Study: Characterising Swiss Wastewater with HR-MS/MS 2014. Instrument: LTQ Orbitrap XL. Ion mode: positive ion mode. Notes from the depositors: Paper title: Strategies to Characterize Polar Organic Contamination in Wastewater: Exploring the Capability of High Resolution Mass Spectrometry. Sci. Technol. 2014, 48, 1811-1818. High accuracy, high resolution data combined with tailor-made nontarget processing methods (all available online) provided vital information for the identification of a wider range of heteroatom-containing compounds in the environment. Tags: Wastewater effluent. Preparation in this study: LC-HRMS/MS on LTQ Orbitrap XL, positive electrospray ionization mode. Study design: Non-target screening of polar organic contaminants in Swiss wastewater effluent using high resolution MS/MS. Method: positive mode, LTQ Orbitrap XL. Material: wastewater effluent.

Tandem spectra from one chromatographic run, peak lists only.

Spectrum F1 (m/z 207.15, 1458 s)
m/z: 150.9540; Int: 1000 / m/z: 132.9108; Int: 600 / m/z: 174.7859; Int: 576 / m/z: 144.9730; Int: 364 / m/z: 189.1174; Int: 258 / m/z: 190.8928; Int: 105 / m/z: 129.0083; Int: 100 / m/z: 165.0911; Int: 81 / m/z: 148.8947; Int: 62 / m/z: 146.9755; Int: 61

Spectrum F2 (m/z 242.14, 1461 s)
m/z: 185.9758; Int: 1000 / m/z: 200.0519; Int: 851 / m/z: 224.0924; Int: 371 / m/z: 224.9303; Int: 306 / m/z: 205.9988; Int: 172 / m/z: 157.9404; Int: 139 / m/z: 209.8872; Int: 138 / m/z: 180.0395; Int: 126 / m/z: 193.9670; Int: 100 / m/z: 163.2001; Int: 85

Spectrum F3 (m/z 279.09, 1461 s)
m/z: 204.8017; Int: 1000 / m/z: 200.8794; Int: 302 / m/z: 246.8616; Int: 275 / m/z: 261.1360; Int: 70 / m/z: 222.9846; Int: 66 / m/z: 210.7913; Int: 64

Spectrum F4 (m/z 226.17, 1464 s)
m/z: 169.9495; Int: 1000 / m/z: 184.0733; Int: 562 / m/z: 141.9577; Int: 184 / m/z: 208.0768; Int: 141 / m/z: 210.9321; Int: 118 / m/z: 193.9923; Int: 87 / m/z: 165.9640; Int: 81 / m/z: 109.9777; Int: 51 / m/z: 197.9545; Int: 43 / m/z: 182.0868; Int: 36

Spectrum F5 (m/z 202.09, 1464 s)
m/z: 145.8874; Int: 1000 / m/z: 169.8180; Int: 449 / m/z: 183.9498; Int: 225 / m/z: 184.9745; Int: 205 / m/z: 173.8318; Int: 129 / m/z: 123.8287; Int: 79 / m/z: 101.9177; Int: 47 / m/z: 142.0384; Int: 43 / m/z: 87.9557; Int: 34 / m/z: 82.9424; Int: 31

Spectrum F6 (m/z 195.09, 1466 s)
m/z: 177.0094; Int: 1000 / m/z: 138.0525; Int: 714 / m/z: 132.9469; Int: 304 / m/z: 148.9866; Int: 291 / m/z: 137.0835; Int: 286 / m/z: 167.0578; Int: 248 / m/z: 88.8811; Int: 214 / m/z: 165.1520; Int: 194 / m/z: 135.0559; Int: 181 / m/z: 153.0277; Int: 162

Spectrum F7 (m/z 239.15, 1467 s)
m/z: 182.0377; Int: 1000 / m/z: 220.9780; Int: 545 / m/z: 207.0666; Int: 378 / m/z: 195.0149; Int: 326 / m/z: 208.8648; Int: 208 / m/z: 192.9304; Int: 140 / m/z: 164.9504; Int: 132 / m/z: 90.8926; Int: 113 / m/z: 133.0008; Int: 101 / m/z: 77.9575; Int: 65

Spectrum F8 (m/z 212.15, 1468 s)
m/z: 169.9000; Int: 1000 / m/z: 194.0172; Int: 463 / m/z: 162.9138; Int: 264 / m/z: 194.9850; Int: 202 / m/z: 179.8865; Int: 188 / m/z: 125.8303; Int: 145 / m/z: 184.0728; Int: 119 / m/z: 133.9414; Int: 113 / m/z: 167.0711; Int: 81 / m/z: 182.9833; Int: 78

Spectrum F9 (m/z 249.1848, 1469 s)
m/z: 230.9568; Int: 1000 / m/z: 203.0541; Int: 162 / m/z: 216.9344; Int: 157 / m/z: 189.0490; Int: 127 / m/z: 193.0302; Int: 101 / m/z: 173.0152; Int: 56 / m/z: 207.0632; Int: 44 / m/z: 191.0774; Int: 36 / m/z: 204.8828; Int: 34

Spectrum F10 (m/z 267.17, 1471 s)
m/z: 234.9579; Int: 1000 / m/z: 249.1079; Int: 995 / m/z: 250.9689; Int: 972 / m/z: 211.1252; Int: 552 / m/z: 220.8944; Int: 388 / m/z: 225.1301; Int: 378 / m/z: 189.0144; Int: 348 / m/z: 209.0194; Int: 312 / m/z: 183.0116; Int: 262 / m/z: 237.1182; Int: 182

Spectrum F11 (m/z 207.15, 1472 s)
m/z: 150.9021; Int: 1000 / m/z: 174.9091; Int: 723 / m/z: 132.9086; Int: 654 / m/z: 188.9468; Int: 432 / m/z: 88.9515; Int: 371 / m/z: 144.8853; Int: 265 / m/z: 165.0624; Int: 252 / m/z: 71.9314; Int: 210 / m/z: 146.8614; Int: 103 / m/z: 191.9055; Int: 84

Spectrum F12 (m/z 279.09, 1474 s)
m/z: 204.8088; Int: 1000 / m/z: 148.8472; Int: 667 / m/z: 200.9103; Int: 260 / m/z: 246.9830; Int: 164 / m/z: 222.9388; Int: 65 / m/z: 203.8696; Int: 52

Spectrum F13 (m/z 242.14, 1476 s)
m/z: 185.9804; Int: 1000 / m/z: 199.9632; Int: 803 / m/z: 224.0138; Int: 460 / m/z: 209.9214; Int: 262 / m/z: 158.0551; Int: 157 / m/z: 225.1530; Int: 145 / m/z: 226.8310; Int: 53 / m/z: 124.0394; Int: 53 / m/z: 141.0291; Int: 49 / m/z: 139.0453; Int: 45

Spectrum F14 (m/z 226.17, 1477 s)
m/z: 170.0007; Int: 1000 / m/z: 183.8700; Int: 754 / m/z: 208.0594; Int: 263 / m/z: 194.0599; Int: 122 / m/z: 209.0384; Int: 106 / m/z: 198.0779; Int: 94 / m/z: 141.9348; Int: 67 / m/z: 195.1040; Int: 40

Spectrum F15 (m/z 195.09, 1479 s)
m/z: 176.9003; Int: 1000 / m/z: 137.8515; Int: 818 / m/z: 89.0068; Int: 430 / m/z: 148.8771; Int: 182 / m/z: 166.8579; Int: 181 / m/z: 153.0815; Int: 176 / m/z: 133.0919; Int: 132 / m/z: 135.0797; Int: 96 / m/z: 164.9500; Int: 80 / m/z: 136.0047; Int: 77

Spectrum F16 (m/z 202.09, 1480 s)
m/z: 145.8161; Int: 1000 / m/z: 169.9447; Int: 627 / m/z: 185.1395; Int: 211 / m/z: 168.9458; Int: 150 / m/z: 102.0423; Int: 117 / m/z: 174.0753; Int: 108 / m/z: 173.0069; Int: 106 / m/z: 131.9897; Int: 102 / m/z: 167.0799; Int: 90 / m/z: 159.9225; Int: 87

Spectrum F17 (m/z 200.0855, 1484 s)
m/z: 172.0086; Int: 1000 / m/z: 181.8853; Int: 599 / m/z: 167.8811; Int: 415 / m/z: 182.8153; Int: 249 / m/z: 126.0019; Int: 216 / m/z: 142.0269; Int: 137 / m/z: 154.8493; Int: 125 / m/z: 122.8949; Int: 104 / m/z: 132.0506; Int: 98 / m/z: 137.1169; Int: 88

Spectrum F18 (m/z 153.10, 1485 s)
m/z: 139.0102; Int: 1000 / m/z: 134.9198; Int: 868 / m/z: 111.0014; Int: 584 / m/z: 125.1533; Int: 254 / m/z: 83.9963; Int: 203 / m/z: 82.9546; Int: 178 / m/z: 93.0537; Int: 161 / m/z: 108.9167; Int: 65

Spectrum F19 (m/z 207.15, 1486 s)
m/z: 150.9195; Int: 1000 / m/z: 132.8901; Int: 517 / m/z: 189.0462; Int: 496 / m/z: 88.9516; Int: 394 / m/z: 145.0267; Int: 312 / m/z: 165.0455; Int: 227 / m/z: 71.9398; Int: 131 / m/z: 178.9225; Int: 95 / m/z: 128.9867; Int: 80 / m/z: 164.0253; Int: 76

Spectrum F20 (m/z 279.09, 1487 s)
m/z: 200.9012; Int: 1000 / m/z: 246.9817; Int: 711 / m/z: 222.9704; Int: 215 / m/z: 210.8029; Int: 123 / m/z: 233.0401; Int: 114 / m/z: 261.1367; Int: 101 / m/z: 208.9839; Int: 56 / m/z: 237.0698; Int: 45 / m/z: 206.9532; Int: 44 / m/z: 166.8987; Int: 35

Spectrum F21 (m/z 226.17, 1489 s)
m/z: 169.9815; Int: 1000 / m/z: 184.0078; Int: 962 / m/z: 141.8241; Int: 258 / m/z: 207.9452; Int: 215 / m/z: 194.0804; Int: 121 / m/z: 209.0218; Int: 117 / m/z: 211.2048; Int: 102 / m/z: 179.9940; Int: 48 / m/z: 197.9659; Int: 45 / m/z: 155.9043; Int: 43

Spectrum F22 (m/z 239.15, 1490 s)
m/z: 181.9751; Int: 1000 / m/z: 221.0253; Int: 617 / m/z: 206.9080; Int: 538 / m/z: 170.9597; Int: 262 / m/z: 195.0878; Int: 213 / m/z: 208.9923; Int: 191 / m/z: 223.1987; Int: 143 / m/z: 210.9613; Int: 142 / m/z: 133.0681; Int: 106 / m/z: 192.9851; Int: 101

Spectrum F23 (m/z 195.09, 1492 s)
m/z: 176.8205; Int: 1000 / m/z: 137.9241; Int: 603 / m/z: 133.0899; Int: 357 / m/z: 88.9507; Int: 279 / m/z: 149.0673; Int: 272 / m/z: 151.0398; Int: 232 / m/z: 166.9119; Int: 188 / m/z: 152.9135; Int: 111 / m/z: 96.9370; Int: 108 / m/z: 127.0402; Int: 80

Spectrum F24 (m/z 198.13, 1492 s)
m/z: 179.9296; Int: 1000 / m/z: 136.0083; Int: 125 / m/z: 99.9986; Int: 104 / m/z: 125.8957; Int: 96 / m/z: 147.8726; Int: 89 / m/z: 97.8727; Int: 85 / m/z: 181.0000; Int: 83 / m/z: 150.0766; Int: 75 / m/z: 125.0348; Int: 62 / m/z: 156.0445; Int: 58

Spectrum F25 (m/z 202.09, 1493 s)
m/z: 145.9361; Int: 1000 / m/z: 169.9639; Int: 939 / m/z: 184.8843; Int: 408 / m/z: 184.0168; Int: 212 / m/z: 124.0607; Int: 169 / m/z: 142.0133; Int: 62 / m/z: 165.8856; Int: 43 / m/z: 143.9693; Int: 39 / m/z: 101.9640; Int: 38 / m/z: 138.8642; Int: 30

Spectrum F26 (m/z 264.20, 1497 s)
m/z: 246.0387; Int: 1000 / m/z: 222.0462; Int: 792 / m/z: 231.9198; Int: 578 / m/z: 219.1134; Int: 326 / m/z: 190.8208; Int: 201 / m/z: 197.9702; Int: 109 / m/z: 206.9210; Int: 69 / m/z: 249.8693; Int: 58 / m/z: 206.0198; Int: 56 / m/z: 217.8645; Int: 55

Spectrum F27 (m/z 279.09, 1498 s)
m/z: 204.7915; Int: 1000 / m/z: 148.8935; Int: 565 / m/z: 246.9633; Int: 228 / m/z: 200.8946; Int: 207 / m/z: 260.9972; Int: 68 / m/z: 223.0273; Int: 52 / m/z: 210.9377; Int: 41

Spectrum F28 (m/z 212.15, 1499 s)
m/z: 170.0412; Int: 1000 / m/z: 194.0046; Int: 340 / m/z: 179.8558; Int: 261 / m/z: 162.9948; Int: 147 / m/z: 194.9228; Int: 135 / m/z: 166.0230; Int: 132 / m/z: 184.1760; Int: 132 / m/z: 126.0168; Int: 97 / m/z: 82.9686; Int: 53 / m/z: 139.0627; Int: 49

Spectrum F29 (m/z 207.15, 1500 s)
m/z: 151.0260; Int: 1000 / m/z: 132.8722; Int: 625 / m/z: 174.8439; Int: 586 / m/z: 188.9855; Int: 496 / m/z: 88.9853; Int: 299 / m/z: 165.1063; Int: 259 / m/z: 144.9513; Int: 254 / m/z: 146.9464; Int: 116 / m/z: 189.9654; Int: 83 / m/z: 101.0798; Int: 62
